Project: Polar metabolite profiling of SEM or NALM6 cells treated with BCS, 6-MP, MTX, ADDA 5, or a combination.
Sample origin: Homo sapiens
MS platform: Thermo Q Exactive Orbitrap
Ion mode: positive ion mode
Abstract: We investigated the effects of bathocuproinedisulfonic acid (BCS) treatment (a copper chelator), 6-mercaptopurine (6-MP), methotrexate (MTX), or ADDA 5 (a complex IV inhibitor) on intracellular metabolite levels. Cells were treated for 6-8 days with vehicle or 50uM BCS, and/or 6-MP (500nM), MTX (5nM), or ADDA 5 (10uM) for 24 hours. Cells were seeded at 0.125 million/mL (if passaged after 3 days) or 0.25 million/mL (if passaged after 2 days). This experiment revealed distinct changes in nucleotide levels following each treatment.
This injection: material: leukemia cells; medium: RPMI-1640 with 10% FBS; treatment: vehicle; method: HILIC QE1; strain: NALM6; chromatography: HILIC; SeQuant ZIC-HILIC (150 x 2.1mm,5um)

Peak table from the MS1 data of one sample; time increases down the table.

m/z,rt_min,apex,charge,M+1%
323.015,11.11,3.4e4,-,-
190.107,11.14,3.6e4,-,-
500.124,11.14,3.2e4,-,-
152.056,11.16,3.4e4,-,-
260.185,11.19,3.2e4,-,-
454.096,11.25,6.4e4,-,-
319.065,11.25,6.0e4,-,-
145.069,11.25,5.6e4,-,-
415.008,11.25,3.9e4,-,-
112.087,11.25,3.5e4,-,-
156.102,11.25,3.3e4,-,-
181.090,11.27,4.0e5,-,-
467.114,11.27,6.9e4,-,-
150.026,11.27,4.5e4,-,-
196.081,11.27,4.3e4,-,-
180.080,11.27,4.3e4,-,-
203.150,11.27,4.1e4,-,-
212.164,11.27,3.7e4,-,-
507.260,11.27,3.3e4,-,-
828.088,11.30,1.2e5,-,-
428.083,11.30,3.8e4,-,-
710.506,11.33,5.1e4,-,-
144.065,11.35,5.6e5,-,-
163.079,11.35,3.7e5,1,9
126.055,11.35,3.4e5,-,-
263.087,11.35,2.4e5,-,-
124.082,11.35,2.1e5,-,-
206.083,11.35,1.8e5,-,-
249.071,11.35,1.4e5,-,-
124.083,11.35,1.4e5,-,-
245.077,11.35,1.3e5,-,-
115.039,11.35,8.9e4,-,-
182.090,11.35,6.7e4,-,-
215.081,11.35,6.0e4,-,-
142.938,11.35,5.0e4,-,-
395.110,11.35,4.8e4,-,-
143.039,11.35,4.6e4,-,-
162.069,11.35,4.5e4,-,-
364.051,11.35,4.2e4,-,-
259.021,11.35,3.7e4,-,-
176.082,11.35,3.5e4,-,-
99.055,11.35,3.5e4,-,-
123.091,11.35,3.4e4,-,-
227.066,11.35,3.3e4,-,-
194.084,11.35,3.1e4,-,-
621.568,11.38,4.1e4,-,-
706.368,11.38,3.7e4,-,-
993.503,11.38,3.6e4,-,-
709.791,11.41,1.1e5,-,-
621.192,11.44,5.2e4,-,-
710.650,11.44,3.4e4,-,-
618.323,11.44,3.4e4,-,-
709.934,11.46,2.1e5,-,-
710.077,11.46,1.9e5,-,-
710.220,11.46,1.5e5,-,-
547.971,11.46,1.5e5,1,22
828.422,11.46,9.9e4,-,-
384.077,11.46,9.1e4,-,-
579.921,11.46,8.5e4,-,-
538.894,11.46,4.8e4,-,-
563.949,11.46,4.1e4,-,-
449.220,11.46,3.2e4,-,-
613.125,11.49,7.1e5,1,28
506.959,11.49,3.3e5,1,10
320.061,11.49,1.7e5,-,-
444.031,11.49,1.4e5,-,-
139.018,11.49,1.3e5,-,-
180.044,11.49,1.2e5,-,-
621.318,11.49,8.1e4,-,-
405.009,11.49,7.6e4,-,-
528.940,11.49,7.0e4,-,-
416.985,11.49,6.9e4,-,-
422.035,11.49,4.9e4,-,-
97.028,11.49,4.2e4,-,-
112.075,11.49,3.7e4,-,-
206.055,11.49,3.5e4,-,-
522.931,11.49,3.5e4,-,-
263.123,11.49,3.3e4,-,-
118.122,11.49,3.2e4,-,-
99.079,11.52,6.0e5,-,-
417.969,11.52,2.7e5,-,-
100.063,11.52,2.1e5,-,-
114.066,11.52,1.8e5,-,-
284.060,11.52,1.2e5,-,-
85.039,11.52,1.1e5,-,-
245.040,11.52,5.8e4,-,-
439.952,11.52,5.0e4,-,-
162.068,11.52,4.0e4,-,-
112.095,11.52,3.2e4,-,-
828.256,11.55,1.3e5,-,-
621.443,11.55,7.3e4,-,-
709.647,11.55,5.9e4,-,-
184.108,11.57,9.0e4,-,-
635.107,11.57,7.6e4,-,-
331.007,11.57,7.5e4,-,-
159.149,11.57,6.0e4,-,-
359.058,11.57,5.2e4,-,-
602.019,11.57,5.0e4,-,-
289.980,11.57,4.7e4,-,-
292.982,11.57,3.9e4,-,-
144.065,11.60,4.6e5,-,-
363.066,11.60,2.9e5,1,14
124.082,11.60,2.3e5,-,-
176.103,11.60,1.1e5,-,-
205.086,11.60,5.7e4,-,-
310.008,11.60,4.7e4,-,-
337.076,11.60,4.2e4,-,-
396.077,11.60,4.1e4,-,-
236.998,11.60,3.8e4,-,-
495.109,11.60,3.8e4,-,-
176.994,11.60,3.7e4,-,-
398.092,11.60,3.4e4,-,-
313.118,11.60,3.3e4,-,-
125.084,11.63,2.8e5,-,-
359.071,11.63,4.7e4,-,-
152.056,11.63,3.3e4,-,-
362.082,11.66,1.4e5,-,-
710.363,11.66,1.3e5,-,-
135.101,11.66,5.5e4,-,-
461.103,11.66,5.4e4,-,-
341.003,11.66,4.9e4,-,-
124.096,11.66,3.8e4,-,-
215.016,11.66,3.8e4,-,-
322.992,11.68,1.0e5,-,-
606.084,11.68,9.2e4,-,-
827.920,11.68,8.3e4,-,-
828.589,11.71,5.5e4,-,-
283.063,11.71,3.3e4,-,-
136.062,11.77,6.4e5,-,-
361.039,11.77,1.0e5,-,-
406.058,11.77,4.2e4,-,-
378.066,11.79,4.3e4,-,-
383.022,11.82,6.5e4,-,-
462.361,11.82,3.6e4,-,-
209.055,11.82,3.2e4,-,-
404.025,11.85,4.0e4,-,-
248.040,11.87,3.4e4,-,-
136.062,11.90,8.1e5,-,-
83.060,11.90,2.6e5,-,-
243.965,11.90,1.2e5,-,-
505.975,11.90,1.1e5,-,-
640.044,11.90,9.7e4,-,-
255.043,11.90,6.5e4,-,-
320.001,11.90,5.3e4,-,-
284.991,11.90,4.6e4,-,-
181.990,11.90,4.5e4,-,-
573.047,11.90,3.9e4,-,-
168.011,11.90,3.7e4,-,-
663.452,11.90,3.2e4,-,-
306.093,11.93,3.0e5,1,12
284.069,11.93,2.9e5,1,11
328.075,11.93,2.1e5,1,10
263.087,11.93,1.0e5,-,-
241.027,11.93,7.5e4,-,-
227.048,11.93,4.1e4,-,-
344.049,11.93,3.4e4,-,-
407.043,12.01,1.7e5,-,-
402.087,12.01,1.7e5,-,-
480.098,12.01,1.3e5,-,-
520.104,12.01,8.8e4,-,-
407.985,12.01,8.4e4,-,-
189.159,12.01,7.5e4,-,-
485.053,12.01,5.0e4,-,-
403.061,12.01,4.2e4,-,-
463.071,12.01,3.8e4,-,-
124.082,12.09,1.3e5,-,-
424.101,12.12,8.2e4,-,-
333.092,12.12,8.0e4,-,-
712.218,12.12,4.3e4,-,-
412.940,12.12,3.3e4,-,-
334.076,12.20,9.5e4,-,-
369.249,12.23,9.2e4,-,-
133.097,12.23,8.0e4,-,-
403.118,12.28,3.8e4,-,-
83.060,12.31,2.9e5,-,-
113.107,12.31,2.1e5,-,-
116.070,12.31,1.7e5,-,-
156.990,12.31,8.2e4,-,-
162.961,12.31,6.3e4,-,-
136.062,12.34,8.0e5,-,-
125.084,12.34,2.7e5,-,-
119.085,12.34,6.9e4,-,-
72.068,12.34,3.9e4,-,-
198.017,12.34,3.8e4,-,-
139.988,12.34,3.6e4,-,-
358.076,12.37,3.4e4,-,-
408.113,12.39,1.9e5,1,16
363.055,12.42,6.2e5,1,16
385.037,12.42,3.9e5,1,13
380.082,12.42,2.1e5,1,13
345.045,12.42,1.0e5,-,-
386.071,12.42,5.7e4,-,-
545.980,12.42,5.5e4,-,-
407.019,12.42,4.3e4,-,-
401.011,12.45,1.2e5,-,-
523.997,12.48,4.4e5,1,11
119.085,12.50,5.0e4,-,-
347.072,12.59,1.4e5,-,-
502.002,12.64,5.2e4,-,-
405.009,12.64,3.7e4,-,-
